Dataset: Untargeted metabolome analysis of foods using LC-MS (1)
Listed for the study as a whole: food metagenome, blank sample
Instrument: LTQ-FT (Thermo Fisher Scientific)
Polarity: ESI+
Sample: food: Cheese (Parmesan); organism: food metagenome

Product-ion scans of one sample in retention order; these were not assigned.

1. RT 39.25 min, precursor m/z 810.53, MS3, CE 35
m/z 697.491:1.000; 516.389:0.622; 793.676:0.616; 679.594:0.401; 792.415:0.345; 794.746:0.324; 747.108:0.290; 637.114:0.276; 662.502:0.271; 434.445:0.232; 634.239:0.229; 499.163:0.215; 402.500:0.202; 261.009:0.171; 651.564:0.150; 233.191:0.140; 775.541:0.111; 321.217:0.108.

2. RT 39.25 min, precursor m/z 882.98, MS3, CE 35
m/z 860.645:1.000; 863.115:0.720; 785.174:0.650; 859.550:0.538; 863.940:0.259; 547.395:0.218; 810.823:0.207; 778.592:0.085; 843.721:0.084; 648.586:0.042.

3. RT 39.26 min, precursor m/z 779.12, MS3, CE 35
m/z 700.976:1.000; 751.667:0.154; 420.418:0.131.

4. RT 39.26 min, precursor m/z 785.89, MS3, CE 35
m/z 688.149:1.000; 692.716:0.550; 743.681:0.313; 664.225:0.172; 611.433:0.133; 581.340:0.131; 460.457:0.099; 751.565:0.088; 738.869:0.071; 757.562:0.068; 668.433:0.068; 326.081:0.063; 569.721:0.028.

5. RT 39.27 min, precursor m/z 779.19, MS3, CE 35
m/z 688.512:1.000; 754.610:0.724; 760.638:0.363; 758.985:0.272; 668.478:0.240; 691.639:0.215; 614.476:0.170; 443.425:0.151; 692.637:0.127; 751.404:0.123; 647.515:0.112; 314.832:0.096; 310.442:0.091; 526.685:0.082; 424.586:0.077; 619.424:0.066; 681.480:0.040.

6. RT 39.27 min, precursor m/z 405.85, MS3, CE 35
m/z 261.198:1.000; 234.040:0.797; 382.781:0.736; 295.281:0.236.

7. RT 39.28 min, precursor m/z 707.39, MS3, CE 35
m/z 691.743:1.000; 610.033:0.909; 604.649:0.809; 695.188:0.751; 692.808:0.557; 689.514:0.473; 657.614:0.414; 612.209:0.375; 644.064:0.350; 578.609:0.344; 697.728:0.337; 406.805:0.332; 667.657:0.323; 685.363:0.308; 662.818:0.261; 234.145:0.256; 219.088:0.226; 647.977:0.219.

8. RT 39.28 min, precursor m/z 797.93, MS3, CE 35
m/z 769.943:1.000; 734.722:0.813; 745.718:0.679; 719.628:0.663; 755.589:0.528; 713.100:0.351; 693.961:0.297; 668.995:0.250; 778.282:0.216; 578.480:0.209; 566.771:0.155; 779.390:0.146; 739.529:0.117; 291.887:0.095; 762.793:0.085; 666.951:0.054.

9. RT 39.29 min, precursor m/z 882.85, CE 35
m/z 810.490:1.000; 811.593:0.567; 843.202:0.272; 862.781:0.254; 866.028:0.253; 406.036:0.230; 859.446:0.218; 869.663:0.201; 870.761:0.193; 803.627:0.181; 820.923:0.168; 802.669:0.161; 830.228:0.147; 770.496:0.142; 863.796:0.141; 739.152:0.141; 869.061:0.141; 713.502:0.128.

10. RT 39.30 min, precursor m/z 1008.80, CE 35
m/z 810.542:1.000; 959.883:0.736; 962.724:0.637; 923.851:0.584; 920.151:0.556; 811.641:0.542; 928.568:0.481; 985.193:0.458; 922.972:0.440; 968.435:0.434; 960.664:0.424; 946.364:0.422; 921.813:0.407; 802.998:0.377; 994.693:0.375; 924.793:0.328; 967.135:0.326; 956.540:0.326.

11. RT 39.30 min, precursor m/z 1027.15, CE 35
m/z 1006.361:1.000; 810.510:0.811; 992.737:0.773; 1008.507:0.768; 923.578:0.688; 1002.407:0.580; 960.252:0.579; 1011.846:0.579; 1001.716:0.566; 981.919:0.557; 960.868:0.546; 989.826:0.505; 956.258:0.489; 1001.068:0.448; 891.557:0.396; 932.495:0.392; 997.001:0.363; 811.527:0.350.

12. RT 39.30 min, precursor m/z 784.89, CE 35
m/z 734.619:1.000; 406.000:0.854; 766.849:0.645; 775.475:0.632; 774.464:0.594; 772.991:0.509; 763.255:0.455; 756.926:0.444; 713.622:0.436; 711.483:0.433; 643.617:0.430; 764.082:0.403; 639.544:0.384; 753.418:0.367; 769.655:0.367; 755.600:0.361; 588.131:0.289; 754.822:0.279.

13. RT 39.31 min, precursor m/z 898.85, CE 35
m/z 810.597:1.000; 864.801:0.602; 811.604:0.570; 883.142:0.467; 770.259:0.427; 830.770:0.381; 881.475:0.376; 861.878:0.338; 835.342:0.302; 848.242:0.227; 885.897:0.212; 874.510:0.208; 778.658:0.198; 845.718:0.198; 878.655:0.193; 886.595:0.186; 837.103:0.184; 870.518:0.175.

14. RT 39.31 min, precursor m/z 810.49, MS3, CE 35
m/z 697.384:1.000; 679.394:0.946; 516.467:0.903; 662.491:0.388; 793.588:0.387; 634.416:0.382; 550.541:0.293; 802.005:0.256; 517.172:0.253; 256.207:0.225; 358.063:0.214; 419.057:0.214; 515.452:0.213; 637.517:0.208; 556.494:0.205; 563.362:0.184; 482.638:0.174; 792.731:0.166.

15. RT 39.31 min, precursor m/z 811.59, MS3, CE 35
m/z 698.575:1.000; 794.458:0.883; 651.153:0.768; 517.396:0.747; 680.467:0.594; 499.655:0.485; 294.754:0.418; 793.314:0.416; 637.490:0.404; 777.662:0.329; 748.787:0.267; 664.468:0.233; 438.503:0.230; 500.486:0.197; 634.442:0.192; 385.237:0.182; 516.531:0.172; 524.210:0.139.

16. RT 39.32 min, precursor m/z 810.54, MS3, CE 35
m/z 516.431:1.000; 697.610:0.853; 713.479:0.391; 714.712:0.391; 764.794:0.333; 392.427:0.333; 517.492:0.322; 521.391:0.233; 356.137:0.222; 261.216:0.210; 660.592:0.190; 661.400:0.189; 776.829:0.184; 793.295:0.146; 360.335:0.118; 434.825:0.097; 566.647:0.078; 474.263:0.068.

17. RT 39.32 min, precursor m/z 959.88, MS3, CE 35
m/z 928.402:1.000; 917.944:0.599; 469.741:0.427; 943.003:0.267; 617.612:0.247; 927.088:0.246; 350.098:0.188; 882.219:0.177; 778.616:0.116; 940.722:0.095; 419.564:0.081.

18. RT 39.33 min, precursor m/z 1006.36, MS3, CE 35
m/z 746.911:1.000; 802.400:0.698; 996.123:0.542; 992.902:0.312; 971.816:0.298; 986.952:0.267; 947.737:0.243; 422.518:0.213; 785.560:0.180; 770.658:0.167; 976.433:0.152; 475.591:0.148; 776.957:0.127; 943.956:0.127; 909.647:0.102; 993.795:0.102.

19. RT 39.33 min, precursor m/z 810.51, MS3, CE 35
m/z 516.396:1.000; 697.604:0.650; 662.674:0.400; 793.637:0.361; 261.124:0.344; 680.012:0.280; 651.391:0.150; 499.506:0.144; 474.428:0.133; 694.196:0.127; 794.685:0.116; 738.661:0.113; 792.598:0.112; 360.252:0.102; 522.990:0.092; 451.667:0.080; 765.701:0.068; 696.621:0.059.

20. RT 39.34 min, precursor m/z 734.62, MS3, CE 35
m/z 717.480:1.000; 342.197:0.177; 533.117:0.096; 413.081:0.086.

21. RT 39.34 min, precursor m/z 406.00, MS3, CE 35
m/z 233.071:1.000; 154.002:0.462; 135.791:0.392; 260.861:0.291.

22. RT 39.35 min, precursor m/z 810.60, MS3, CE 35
m/z 516.292:1.000; 792.438:0.824; 697.537:0.575; 793.769:0.569; 662.407:0.443; 499.369:0.293; 732.492:0.264; 500.109:0.203; 471.367:0.178; 672.504:0.153; 698.410:0.152; 638.449:0.151; 748.379:0.143; 652.736:0.135; 756.567:0.132; 338.298:0.132; 713.641:0.124; 417.669:0.122.

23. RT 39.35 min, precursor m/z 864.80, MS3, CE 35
m/z 843.596:1.000; 766.594:0.318; 729.167:0.125; 846.899:0.112; 844.707:0.079; 597.039:0.074; 411.404:0.071; 652.794:0.032.

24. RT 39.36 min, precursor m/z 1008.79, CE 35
m/z 810.593:1.000; 923.612:0.705; 985.764:0.542; 990.171:0.516; 976.524:0.502; 987.848:0.448; 968.280:0.432; 928.326:0.424; 924.588:0.408; 811.620:0.321; 739.432:0.304; 973.428:0.289; 986.678:0.284; 962.875:0.277; 859.155:0.272; 964.691:0.255; 953.353:0.249; 960.131:0.241.

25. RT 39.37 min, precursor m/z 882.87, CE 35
m/z 810.468:1.000; 863.310:0.324; 811.560:0.294; 802.887:0.238; 837.262:0.214; 405.956:0.193; 845.891:0.169; 855.677:0.169; 868.879:0.167; 870.782:0.146; 738.942:0.138; 805.577:0.132; 778.687:0.130; 874.117:0.111; 713.620:0.109; 804.875:0.108; 777.756:0.107; 869.511:0.106.

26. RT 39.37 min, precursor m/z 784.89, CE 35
m/z 755.108:1.000; 774.744:0.583; 763.377:0.506; 737.495:0.438; 748.338:0.405; 760.810:0.404; 405.846:0.362; 734.433:0.357; 745.154:0.356; 771.836:0.351; 720.439:0.315; 767.912:0.291; 739.189:0.279; 658.847:0.276; 767.195:0.270; 752.575:0.268; 772.797:0.251; 706.439:0.235.

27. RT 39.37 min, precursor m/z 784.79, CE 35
m/z 767.268:1.000; 745.287:0.891; 739.185:0.804; 405.921:0.656; 774.899:0.500; 755.062:0.475; 763.479:0.464; 773.608:0.461; 772.157:0.457; 775.939:0.424; 765.092:0.414; 713.781:0.376; 753.476:0.374; 762.323:0.353; 709.717:0.322; 742.750:0.253; 734.659:0.249; 767.869:0.246.

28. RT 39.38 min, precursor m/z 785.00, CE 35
m/z 405.822:1.000; 772.919:0.665; 713.601:0.646; 755.264:0.526; 734.562:0.520; 745.561:0.514; 761.107:0.508; 766.759:0.499; 720.353:0.490; 775.623:0.448; 760.091:0.409; 764.582:0.405; 667.456:0.395; 759.076:0.381; 739.474:0.340; 773.697:0.325; 765.438:0.305; 749.579:0.302.

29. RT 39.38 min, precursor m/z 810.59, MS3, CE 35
m/z 516.501:1.000; 697.612:0.916; 499.371:0.645; 792.750:0.558; 663.486:0.366; 793.616:0.339; 776.430:0.333; 698.559:0.321; 261.283:0.252; 534.471:0.241; 517.377:0.228; 680.571:0.216; 451.335:0.208; 634.645:0.207; 651.463:0.191; 630.163:0.166; 794.601:0.159; 748.235:0.159.

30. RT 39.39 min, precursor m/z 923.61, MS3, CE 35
m/z 729.089:1.000; 859.253:0.714; 905.578:0.657; 764.469:0.654; 587.535:0.641; 662.479:0.521; 906.861:0.513; 752.552:0.452; 473.244:0.364; 810.428:0.347; 900.945:0.345; 420.436:0.281; 863.543:0.255; 594.491:0.207; 612.629:0.180; 747.772:0.154; 676.545:0.136; 731.497:0.066.
